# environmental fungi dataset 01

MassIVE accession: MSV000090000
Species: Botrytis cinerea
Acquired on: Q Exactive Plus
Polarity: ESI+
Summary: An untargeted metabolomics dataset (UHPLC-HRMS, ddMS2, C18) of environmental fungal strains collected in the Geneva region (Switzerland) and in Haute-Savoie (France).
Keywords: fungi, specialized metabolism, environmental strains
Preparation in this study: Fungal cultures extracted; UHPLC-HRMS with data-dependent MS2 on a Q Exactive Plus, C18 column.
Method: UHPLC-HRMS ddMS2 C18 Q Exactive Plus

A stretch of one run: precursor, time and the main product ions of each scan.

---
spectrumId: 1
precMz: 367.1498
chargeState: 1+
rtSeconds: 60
data:
  367.1516: 36
  349.1396: 100
  332.1149: 22
  331.1317: 22
  276.1230: 14
  229.0972: 82
  188.0706: 41
  156.0807: 25
  146.0601: 55
  144.0808: 31
  132.0811: 13
  130.0654: 25
  118.0654: 25
  70.0659: 15

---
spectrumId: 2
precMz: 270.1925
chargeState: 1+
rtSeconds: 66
data:
  270.1924: 100
  253.1659: 8
  211.1442: 37
  183.1492: 17
  166.1228: 4
  141.1020: 3
  138.1279: 4
  113.1081: 3
  98.0606: 16
  86.0970: 5
  85.0402: 2
  71.0497: 2
  70.0659: 5
  60.0563: 2

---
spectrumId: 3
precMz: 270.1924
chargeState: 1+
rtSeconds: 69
data:
  270.1925: 100
  253.1656: 7
  242.1972: 5
  211.1442: 38
  183.1494: 16
  166.1225: 4
  157.1087: 3
  141.1026: 3
  138.1279: 4
  113.1078: 3
  98.0605: 17
  86.0970: 6
  70.0659: 8
  60.0564: 3

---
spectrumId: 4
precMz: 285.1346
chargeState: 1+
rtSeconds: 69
data:
  285.1346: 100
  268.9788: 4
  268.1082: 5
  257.1395: 8
  212.1180: 11
  166.0608: 7
  120.0810: 15
  110.0716: 43
  93.0452: 3
  86.0971: 2
  83.0609: 7
  82.0531: 6
  72.0815: 4
  70.0659: 6

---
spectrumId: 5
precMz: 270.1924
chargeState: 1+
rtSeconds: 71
data:
  270.1925: 100
  253.1656: 11
  242.1975: 11
  211.1442: 36
  183.1493: 19
  157.1086: 6
  141.1023: 3
  138.1277: 4
  113.1077: 3
  112.0873: 4
  98.0605: 21
  86.0970: 7
  72.0815: 3
  70.0659: 16

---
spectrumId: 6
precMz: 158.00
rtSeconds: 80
data:
  158.0032: 2
  148.0187: 2
  139.0183: 4
  134.9964: 3
  125.0027: 100
  116.9861: 4
  106.9924: 27
  102.0918: 2
  98.9757: 2
  97.0081: 56
  78.9977: 16

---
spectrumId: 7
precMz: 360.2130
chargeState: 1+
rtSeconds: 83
data:
  360.2143: 12
  247.1294: 7
  227.1753: 38
  199.1805: 38
  86.0971: 100
  72.0814: 3
  70.0657: 5
  69.0707: 8

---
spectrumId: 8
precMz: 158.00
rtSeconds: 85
data:
  158.0023: 2
  139.0182: 4
  125.0027: 100
  116.9864: 3
  106.9923: 26
  102.0917: 2
  97.0081: 50
  78.9977: 15

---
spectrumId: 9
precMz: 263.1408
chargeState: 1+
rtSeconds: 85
data:
  263.1399: 32
  150.0583: 21
  133.0320: 3
  104.0530: 3
  86.0970: 100
  70.0659: 96

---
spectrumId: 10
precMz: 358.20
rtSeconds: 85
data:
  358.1971: 63
  245.1132: 65
  211.1446: 8
  183.1495: 8
  148.0604: 3
  86.0970: 14
  84.0813: 4
  72.0813: 3
  70.0659: 100

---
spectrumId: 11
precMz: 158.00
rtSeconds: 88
data:
  158.0030: 2
  139.0182: 4
  125.0027: 100
  106.9923: 29
  97.0081: 50
  78.9977: 16

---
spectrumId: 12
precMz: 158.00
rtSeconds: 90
data:
  158.0025: 3
  148.0181: 2
  139.0183: 4
  125.0027: 100
  106.9923: 28
  102.0918: 2
  97.0081: 46
  78.9977: 14

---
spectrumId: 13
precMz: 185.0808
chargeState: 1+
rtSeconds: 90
data:
  185.0806: 88
  167.0702: 80
  161.9693: 23
  141.0546: 34
  139.0753: 74
  125.0598: 100
  125.0234: 84
  117.9799: 65
  116.9722: 64
  111.0807: 41
  111.0445: 37
  97.0653: 28
  83.0134: 45
  69.0342: 54

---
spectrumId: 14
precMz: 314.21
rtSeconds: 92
data:
  314.2072: 40
  215.1389: 65
  197.1285: 19
  169.1335: 17
  136.0617: 4
  110.0716: 4
  86.0971: 6
  84.0812: 5
  72.0815: 27
  70.0659: 100
  65.8874: 6
  55.0551: 3

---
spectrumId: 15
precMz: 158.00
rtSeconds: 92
data:
  158.0031: 2
  139.0185: 4
  125.0027: 100
  106.9923: 27
  97.0081: 48
  78.9976: 16
  65.9954: 2

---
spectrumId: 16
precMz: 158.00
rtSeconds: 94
data:
  158.0022: 2
  139.0182: 4
  125.0027: 100
  106.9923: 26
  97.0080: 50
  78.9977: 17
  65.8840: 3

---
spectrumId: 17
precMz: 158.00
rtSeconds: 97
data:
  148.0184: 2
  139.0181: 4
  125.0026: 100
  106.9923: 27
  97.0080: 49
  78.9976: 17

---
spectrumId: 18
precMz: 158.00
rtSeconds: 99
data:
  158.0030: 2
  148.0185: 3
  139.0182: 5
  125.0026: 100
  106.9922: 27
  97.0080: 49
  78.9977: 15

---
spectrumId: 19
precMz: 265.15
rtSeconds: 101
data:
  166.0862: 15
  120.0809: 12
  86.0970: 3
  72.0815: 100
  70.0658: 2
  55.0550: 7

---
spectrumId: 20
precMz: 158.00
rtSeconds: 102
data:
  158.0027: 2
  148.0182: 2
  139.0181: 4
  125.0027: 100
  106.9923: 29
  102.0917: 2
  97.0081: 53
  78.9977: 16

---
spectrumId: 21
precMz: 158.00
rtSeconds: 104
data:
  158.0027: 3
  148.0183: 3
  139.0181: 5
  125.0026: 100
  106.9923: 28
  97.0080: 51
  78.9976: 16

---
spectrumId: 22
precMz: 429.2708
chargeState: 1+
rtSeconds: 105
data:
  229.1549: 7
  217.1179: 6
  203.1024: 100
  199.1805: 7
  86.0970: 39
  84.0812: 3
  72.0816: 4
  70.0658: 85
  69.0705: 5

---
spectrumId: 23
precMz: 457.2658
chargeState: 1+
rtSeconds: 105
data:
  457.2672: 40
  245.1131: 100
  185.1648: 6
  86.0970: 19
  84.0815: 3
  72.0815: 15
  70.0658: 94

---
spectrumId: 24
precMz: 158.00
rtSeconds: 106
data:
  158.0022: 3
  148.0186: 2
  139.0181: 4
  125.0026: 100
  106.9923: 27
  97.0080: 47
  78.9976: 14

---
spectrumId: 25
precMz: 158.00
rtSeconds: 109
data:
  158.0026: 2
  148.0184: 2
  139.0182: 4
  125.0027: 100
  106.9923: 27
  97.0081: 51
  78.9977: 14

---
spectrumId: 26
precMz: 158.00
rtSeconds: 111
data:
  148.0186: 2
  139.0182: 4
  125.0027: 100
  106.9923: 26
  97.0081: 48
  78.9977: 15

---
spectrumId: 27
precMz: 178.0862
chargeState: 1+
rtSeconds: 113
data:
  178.0864: 20
  160.0757: 100
  142.0652: 8
  136.0758: 2
  132.0808: 23
  132.0445: 15
  119.0494: 22
  118.0653: 6
  115.0544: 4
  91.0547: 19
  88.0221: 6
  58.0659: 9

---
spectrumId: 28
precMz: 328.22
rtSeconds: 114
data:
  328.2229: 51
  229.1547: 68
  215.1390: 12
  211.1440: 2
  197.1284: 12
  183.1496: 3
  169.1334: 7
  116.0707: 3
  86.0971: 11
  84.0815: 3
  72.0815: 19
  70.0659: 100
  55.0551: 2

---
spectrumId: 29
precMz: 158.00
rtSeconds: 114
data:
  158.0028: 3
  148.0185: 2
  139.0182: 5
  125.0027: 100
  106.9923: 29
  97.0081: 50
  78.9977: 14

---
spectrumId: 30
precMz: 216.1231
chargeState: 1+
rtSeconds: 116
data:
  216.1230: 75
  198.1125: 21
  170.1175: 100
  156.0653: 7
  154.1227: 9
  152.1069: 17
  126.1279: 10
  126.0915: 5
  114.0553: 11
  110.0604: 6
  96.0448: 6
  86.0970: 11
  84.0814: 10
  83.0862: 7

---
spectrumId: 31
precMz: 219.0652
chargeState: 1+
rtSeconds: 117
data:
  219.0652: 100
  204.0417: 1
  202.0858: 1
  189.0546: 31
  176.0466: 1
  161.0597: 8
  160.0756: 1
  149.0234: 2
  139.0390: 3
  133.0650: 2
  121.0286: 18
  120.0811: 2
  105.0704: 1
  81.0341: 4

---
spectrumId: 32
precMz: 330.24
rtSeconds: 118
data:
  330.2382: 8
  217.1546: 8
  213.1596: 64
  185.1648: 55
  129.1022: 4
  116.0708: 3
  110.0716: 2
  86.0970: 100
  84.0816: 6
  84.0452: 3
  72.0815: 57
  70.0658: 21
  69.0706: 6
  55.0550: 4

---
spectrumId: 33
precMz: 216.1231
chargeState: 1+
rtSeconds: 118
data:
  216.1230: 76
  198.1125: 22
  170.1175: 100
  156.0654: 5
  154.1227: 10
  152.1070: 16
  126.1279: 9
  114.0553: 10
  110.0604: 7
  96.0449: 6
  86.0970: 10
  84.0814: 9
  83.0862: 6
  70.0658: 4

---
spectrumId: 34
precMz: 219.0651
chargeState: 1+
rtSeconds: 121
data:
  219.0651: 100
  204.0409: 1
  189.0546: 29
  176.0472: 1
  161.0596: 6
  149.0234: 2
  139.0390: 3
  133.0649: 2
  121.0286: 17
  105.0704: 1
  86.0970: 1
  81.0341: 4
  65.0393: 1
  53.0394: 1

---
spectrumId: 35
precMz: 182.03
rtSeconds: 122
data:
  182.0271: 100
  164.0165: 72
  152.0166: 4
  139.9823: 4
  136.0217: 10
  130.9821: 2
  129.9955: 2
  124.0217: 5
  116.9664: 3
  86.0065: 5
  79.0185: 2

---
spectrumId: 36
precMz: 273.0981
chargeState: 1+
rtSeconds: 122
data:
  273.0982: 100
  255.0879: 6
  232.0717: 18
  229.0717: 3
  214.0612: 14
  158.0719: 1
  131.0609: 1
  120.0810: 1
  86.0972: 4
  84.0814: 2
  84.0449: 1
  72.0815: 2
  70.0659: 4

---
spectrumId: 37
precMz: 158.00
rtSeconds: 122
data:
  148.0188: 2
  139.0181: 4
  125.0027: 100
  106.9924: 30
  97.0081: 49
  78.9977: 14

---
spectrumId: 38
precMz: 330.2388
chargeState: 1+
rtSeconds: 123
data:
  330.2384: 6
  231.1704: 6
  213.1596: 8
  199.1440: 52
  185.1647: 7
  171.1491: 48
  132.1021: 2
  86.0970: 18
  84.0813: 2
  72.0815: 100
  70.0658: 7
  55.0551: 7

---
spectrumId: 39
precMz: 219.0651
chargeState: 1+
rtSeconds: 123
data:
  219.0651: 100
  204.0417: 1
  189.0546: 30
  176.0469: 1
  167.0341: 1
  161.0597: 7
  149.0233: 2
  139.0390: 3
  133.0648: 2
  121.0286: 17
  105.0702: 1
  81.0341: 4
  67.0186: 1
  65.0393: 1

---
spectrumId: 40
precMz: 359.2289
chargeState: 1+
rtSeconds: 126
data:
  359.2301: 25
  342.2027: 5
  246.1442: 8
  228.1343: 57
  200.1394: 49
  183.1132: 9
  155.1184: 8
  141.1022: 11
  98.0241: 5
  87.0558: 9
  86.0971: 100
  72.0815: 7
  70.0659: 17
  69.0706: 14

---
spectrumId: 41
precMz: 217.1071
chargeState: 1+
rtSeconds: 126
data:
  217.1071: 88
  199.0964: 12
  173.0809: 100
  155.0702: 84
  129.0548: 14
  127.0754: 5
  113.0598: 6
  111.0444: 72
  101.0602: 17
  89.0603: 16
  87.0447: 3
  85.0652: 3
  83.0498: 37
  55.0551: 19

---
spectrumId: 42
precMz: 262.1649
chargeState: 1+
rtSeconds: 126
data:
  235.0863: 25
  219.0921: 15
  217.0766: 100
  141.9484: 14
  120.0818: 15
  99.9851: 13
  86.0970: 27
  76.0427: 12
  71.9056: 14
  70.0661: 41

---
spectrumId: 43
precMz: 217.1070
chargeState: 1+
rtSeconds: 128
data:
  217.1070: 100
  199.0965: 11
  175.0868: 6
  173.0809: 99
  155.0703: 85
  129.0547: 17
  127.0756: 6
  113.0600: 6
  111.0444: 66
  101.0601: 17
  100.0398: 11
  89.0603: 18
  83.0498: 33
  55.0551: 20

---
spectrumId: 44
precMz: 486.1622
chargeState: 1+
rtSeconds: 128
data:
  486.1623: 18
  219.0652: 100
  189.0546: 32
  161.0596: 4
  121.0287: 9

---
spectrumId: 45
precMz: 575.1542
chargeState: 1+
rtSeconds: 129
data:
  575.1523: 17
  219.0651: 100
  189.0546: 30
  161.0598: 6
  121.0287: 10
  86.0969: 2
  70.0657: 3

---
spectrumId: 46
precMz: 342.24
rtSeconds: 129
data:
  342.2390: 50
  229.1547: 64
  220.0690: 3
  219.0652: 58
  211.1441: 13
  189.0546: 15
  183.1492: 12
  161.0602: 2
  121.0286: 4
  86.0970: 26
  72.0815: 4
  70.0659: 100
  69.0708: 2

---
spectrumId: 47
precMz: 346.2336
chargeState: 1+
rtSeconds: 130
data:
  346.2337: 24
  328.2236: 7
  233.1496: 33
  215.1390: 85
  187.1441: 59
  142.1227: 12
  132.1022: 7
  101.0714: 4
  86.0971: 100
  74.0608: 31
  72.0814: 4
  70.0659: 9
  69.0706: 11
  56.0504: 4

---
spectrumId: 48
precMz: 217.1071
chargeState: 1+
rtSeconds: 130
data:
  217.1071: 98
  199.0967: 13
  173.0809: 100
  155.0703: 81
  129.0548: 21
  127.0755: 6
  127.0392: 6
  113.0601: 6
  111.0444: 61
  101.0602: 16
  99.0445: 5
  89.0603: 15
  83.0498: 34
  55.0551: 19

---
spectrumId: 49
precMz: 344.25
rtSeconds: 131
data:
  344.2544: 11
  245.1860: 6
  227.1756: 6
  213.1598: 61
  199.1801: 7
  185.1649: 63
  86.0970: 100
  84.0815: 2
  72.0815: 51
  70.0659: 9
  69.0706: 6
  55.0550: 3

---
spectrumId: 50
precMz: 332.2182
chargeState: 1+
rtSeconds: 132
data:
  332.2184: 17
  314.2077: 5
  219.1342: 32
  201.1235: 50
  173.1285: 40
  132.1021: 13
  86.0971: 100
  84.0814: 3
  70.0659: 10
  65.9479: 5
  60.0453: 17

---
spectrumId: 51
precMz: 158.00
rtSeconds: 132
data:
  158.0031: 3
  148.0185: 3
  139.0182: 4
  125.0027: 100
  106.9924: 29
  97.0081: 47
  78.9977: 15

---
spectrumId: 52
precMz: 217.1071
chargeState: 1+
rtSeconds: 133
data:
  217.1070: 92
  199.0966: 13
  173.0809: 100
  155.0703: 82
  129.0548: 18
  127.0758: 5
  113.0603: 6
  111.0444: 63
  101.0601: 15
  89.0603: 16
  89.0239: 3
  83.0498: 31
  70.0658: 4
  55.0551: 17

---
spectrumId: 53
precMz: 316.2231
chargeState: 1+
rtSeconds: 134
data:
  316.2231: 6
  284.1117: 7
  203.1390: 14
  185.1284: 48
  157.1335: 44
  132.1021: 13
  120.0809: 2
  86.0971: 100
  84.0813: 2
  72.0813: 9
  70.0659: 12
  69.0706: 5

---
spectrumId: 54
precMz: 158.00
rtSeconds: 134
data:
  158.0029: 2
  148.0185: 2
  139.0183: 5
  125.0027: 100
  106.9923: 28
  97.0081: 47
  78.9977: 15

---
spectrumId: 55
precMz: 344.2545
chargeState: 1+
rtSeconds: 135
data:
  344.2544: 11
  245.1871: 3
  231.1705: 8
  227.1747: 4
  213.1596: 67
  199.1808: 3
  185.1648: 55
  132.1022: 3
  86.0970: 100
  72.0815: 52
  70.0659: 6
  69.0706: 7
  65.8962: 3
  55.0551: 3

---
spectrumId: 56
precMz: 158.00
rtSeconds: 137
data:
  158.0028: 3
  148.0185: 3
  139.0180: 4
  125.0027: 100
  106.9923: 29
  97.0081: 51
  78.9977: 14

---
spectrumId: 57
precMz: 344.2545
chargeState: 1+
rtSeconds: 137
data:
  344.2540: 12
  245.1864: 3
  231.1705: 6
  227.1755: 3
  213.1596: 66
  199.1812: 3
  185.1648: 60
  132.1021: 3
  86.0970: 100
  72.0815: 58
  70.0659: 20
  69.0707: 5
  65.9882: 10
  55.0551: 5

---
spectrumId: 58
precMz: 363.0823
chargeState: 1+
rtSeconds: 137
data:
  363.0821: 19
  219.0652: 100
  189.0546: 26
  161.0597: 4
  121.0287: 9
  70.0660: 3

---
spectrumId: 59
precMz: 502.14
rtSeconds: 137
data:
  502.1369: 18
  484.1261: 3
  322.0991: 3
  304.0896: 3
  219.0652: 100
  189.0546: 27
  161.0595: 4
  121.0286: 8

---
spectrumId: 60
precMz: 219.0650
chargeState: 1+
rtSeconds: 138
data:
  219.0652: 100
  204.0416: 1
  189.0546: 32
  176.0470: 2
  161.0597: 7
  149.0234: 2
  139.0390: 3
  133.0648: 2
  121.0287: 19
  105.0703: 1
  81.0341: 4
  65.0393: 1

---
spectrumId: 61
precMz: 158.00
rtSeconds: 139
data:
  158.0031: 3
  148.0187: 3
  139.0182: 4
  125.0027: 100
  106.9924: 28
  97.0081: 51
  78.9977: 15

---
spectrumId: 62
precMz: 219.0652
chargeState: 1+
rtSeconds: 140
data:
  219.0653: 100
  204.0417: 1
  189.0547: 31
  176.0469: 1
  161.0598: 7
  149.0234: 2
  139.0391: 2
  133.0649: 2
  121.0287: 17
  105.0703: 1
  81.0342: 4
  67.0187: 1
  65.0394: 1
  53.0395: 1

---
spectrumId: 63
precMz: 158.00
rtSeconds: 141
data:
  158.0028: 2
  148.0184: 2
  139.0184: 4
  125.0028: 100
  106.9924: 29
  97.0082: 50
  78.9977: 15

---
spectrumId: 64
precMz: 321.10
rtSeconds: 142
data:
  321.0971: 20
  303.0863: 100
  285.0756: 32
  275.0909: 5
  261.0757: 6
  257.0808: 25
  242.0574: 5
  241.0862: 5
  233.0808: 10
  231.0656: 3
  219.0652: 70
  189.0547: 20
  121.0285: 4
  70.0659: 3

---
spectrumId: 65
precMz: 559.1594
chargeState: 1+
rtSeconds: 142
data:
  559.1591: 28
  541.1484: 5
  219.0652: 100
  189.0546: 28
  161.0597: 4
  121.0287: 7

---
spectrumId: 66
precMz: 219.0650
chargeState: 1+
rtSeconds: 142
data:
  219.0652: 100
  204.0417: 1
  203.0339: 1
  189.0546: 32
  176.0467: 1
  161.0597: 7
  149.0235: 2
  139.0389: 3
  133.0649: 1
  121.0286: 18
  105.0703: 1
  81.0341: 4
  67.0187: 1
  65.0394: 1

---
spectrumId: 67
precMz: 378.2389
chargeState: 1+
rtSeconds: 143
data:
  378.2378: 15
  340.2276: 2
  265.1539: 3
  213.1597: 76
  185.1649: 51
  166.0865: 7
  120.0810: 12
  86.0971: 100
  84.0813: 3
  72.0815: 36
  70.0659: 18
  69.0706: 6
  66.0822: 12

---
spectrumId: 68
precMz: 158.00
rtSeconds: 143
data:
  158.0033: 2
  148.0188: 3
  139.0183: 4
  125.0027: 100
  106.9924: 27
  97.0081: 49
  78.9977: 14

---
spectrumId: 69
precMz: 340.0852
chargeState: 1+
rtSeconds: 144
data:
  219.0652: 100
  189.0546: 21
  161.0597: 4
  121.0287: 6
  88.0762: 11

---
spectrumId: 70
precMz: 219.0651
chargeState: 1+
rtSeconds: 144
data:
  219.0652: 100
  204.0419: 1
  203.0340: 1
  189.0546: 30
  176.0470: 1
  161.0597: 6
  149.0235: 2
  148.0522: 1
  139.0390: 3
  133.0649: 2
  121.0286: 16
  105.0704: 1
  81.0342: 3
  65.0394: 1

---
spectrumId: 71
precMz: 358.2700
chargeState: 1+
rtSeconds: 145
data:
  358.2703: 9
  245.1858: 9
  227.1753: 46
  199.1805: 33
  86.0970: 100
  70.0658: 6
  69.0706: 5
  65.9955: 7

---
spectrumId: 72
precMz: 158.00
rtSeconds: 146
data:
  158.0030: 2
  148.0186: 3
  139.0182: 4
  125.0027: 100
  106.9923: 28
  97.0081: 52
  78.9977: 15

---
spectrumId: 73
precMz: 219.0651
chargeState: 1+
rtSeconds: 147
data:
  219.0652: 100
  204.0415: 1
  189.0546: 31
  176.0467: 1
  161.0597: 7
  149.0233: 2
  139.0390: 3
  133.0650: 2
  121.0286: 18
  105.0704: 1
  81.0341: 3
  67.0186: 1
  65.0393: 1
  53.0395: 1

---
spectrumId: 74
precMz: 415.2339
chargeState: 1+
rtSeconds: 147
data:
  415.2343: 78
  302.1501: 40
  219.0650: 3
  211.1438: 8
  205.0972: 3
  199.1800: 2
  188.0704: 10
  183.1491: 8
  86.0969: 22
  72.0814: 2
  70.0659: 100
  67.0237: 7

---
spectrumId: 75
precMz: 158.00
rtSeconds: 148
data:
  158.0027: 3
  148.0183: 3
  139.0183: 4
  125.0027: 100
  106.9923: 27
  97.0081: 46
  78.9977: 15

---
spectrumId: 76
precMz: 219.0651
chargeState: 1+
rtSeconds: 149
data:
  219.0652: 100
  204.0416: 1
  189.0546: 31
  176.0468: 1
  161.0597: 7
  149.0235: 2
  139.0391: 3
  133.0649: 2
  121.0286: 17
  105.0704: 1
  81.0341: 4
  67.0185: 1
  65.0394: 1

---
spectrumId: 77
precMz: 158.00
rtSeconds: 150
data:
  158.0031: 2
  148.0185: 2
  139.0180: 5
  125.0027: 100
  106.9923: 28
  97.0080: 50
  78.9977: 16

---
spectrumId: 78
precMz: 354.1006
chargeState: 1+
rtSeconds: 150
data:
  219.0652: 100
  189.0544: 23
  161.0599: 5
  121.0286: 6
  120.0812: 2
  86.0971: 3
  70.0658: 8

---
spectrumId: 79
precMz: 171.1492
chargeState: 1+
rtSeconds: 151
data:
  171.1492: 100
  148.0182: 5
  146.9612: 2
  144.9661: 4
  129.9530: 3
  128.9507: 2
  126.9555: 5
  97.0079: 3
  89.0715: 60
  83.0863: 13
  72.0451: 61
  69.0705: 4
  66.0774: 6
  55.0551: 12

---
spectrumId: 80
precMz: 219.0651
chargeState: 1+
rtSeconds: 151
data:
  219.0652: 100
  204.0415: 1
  189.0546: 33
  176.0469: 2
  161.0597: 8
  149.0235: 2
  139.0390: 3
  133.0649: 2
  121.0286: 20
  105.0703: 1
  81.0341: 4
  67.0187: 1
  65.0393: 1

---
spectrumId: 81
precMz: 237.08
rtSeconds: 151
data:
  219.0652: 100
  213.9229: 3
  189.0546: 24
  161.0597: 5
  121.0286: 11

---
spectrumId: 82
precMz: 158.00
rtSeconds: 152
data:
  158.0029: 2
  148.0185: 3
  139.0184: 4
  125.0028: 100
  106.9924: 28
  97.0082: 52
  78.9977: 14

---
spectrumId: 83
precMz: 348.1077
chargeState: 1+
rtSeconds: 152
data:
  348.1070: 12
  219.0653: 100
  207.0652: 7
  189.0547: 25
  161.0596: 3
  121.0288: 7

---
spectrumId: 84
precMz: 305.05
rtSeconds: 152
data:
  287.0914: 38
  245.0443: 6
  241.0472: 100
  223.0234: 6
  219.0653: 8
  189.0544: 5

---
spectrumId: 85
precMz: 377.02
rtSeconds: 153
data:
  354.0024: 4
  336.0310: 4
  335.9928: 100
  309.0050: 9
  305.9826: 64
  294.9908: 18
  290.9959: 12
  281.0105: 4
  278.9940: 3
  276.9795: 6
  263.0011: 21
  236.9854: 3
  232.9913: 3
  70.0659: 12

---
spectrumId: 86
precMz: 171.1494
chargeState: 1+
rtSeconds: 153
data:
  171.1495: 100
  157.0272: 4
  156.0257: 3
  148.0191: 5
  144.9663: 5
  141.0205: 4
  133.0317: 3
  126.9560: 5
  97.0082: 3
  89.0716: 61
  83.0863: 15
  72.0452: 50
  55.0551: 11
  53.9399: 3

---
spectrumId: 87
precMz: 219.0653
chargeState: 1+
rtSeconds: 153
data:
  219.0653: 100
  204.0419: 1
  203.0333: 1
  189.0547: 33
  176.0467: 2
  161.0598: 7
  149.0237: 3
  139.0395: 2
  133.0654: 2
  121.0287: 21
  105.0703: 1
  81.0342: 5
  65.0394: 1
  53.0393: 1

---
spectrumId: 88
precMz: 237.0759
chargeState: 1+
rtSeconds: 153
data:
  219.0654: 100
  189.0547: 23
  161.0598: 4
  121.0288: 10

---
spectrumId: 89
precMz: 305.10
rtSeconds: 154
data:
  305.1020: 36
  287.0915: 100
  259.0964: 4
  245.0445: 16
  241.0473: 40
  227.0697: 2
  223.0237: 13
  219.0654: 19
  205.0501: 2
  189.0548: 12
  121.0286: 2

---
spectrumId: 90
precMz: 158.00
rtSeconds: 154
data:
  158.0028: 3
  156.0258: 3
  148.0183: 3
  141.0205: 3
  139.0183: 4
  125.0028: 100
  106.9924: 29
  97.0082: 50
  78.9977: 16

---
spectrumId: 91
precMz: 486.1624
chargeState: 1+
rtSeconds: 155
data:
  486.1623: 29
  354.1200: 8
  219.0653: 100
  189.0548: 29
  161.0602: 6
  121.0288: 7
  86.0968: 3
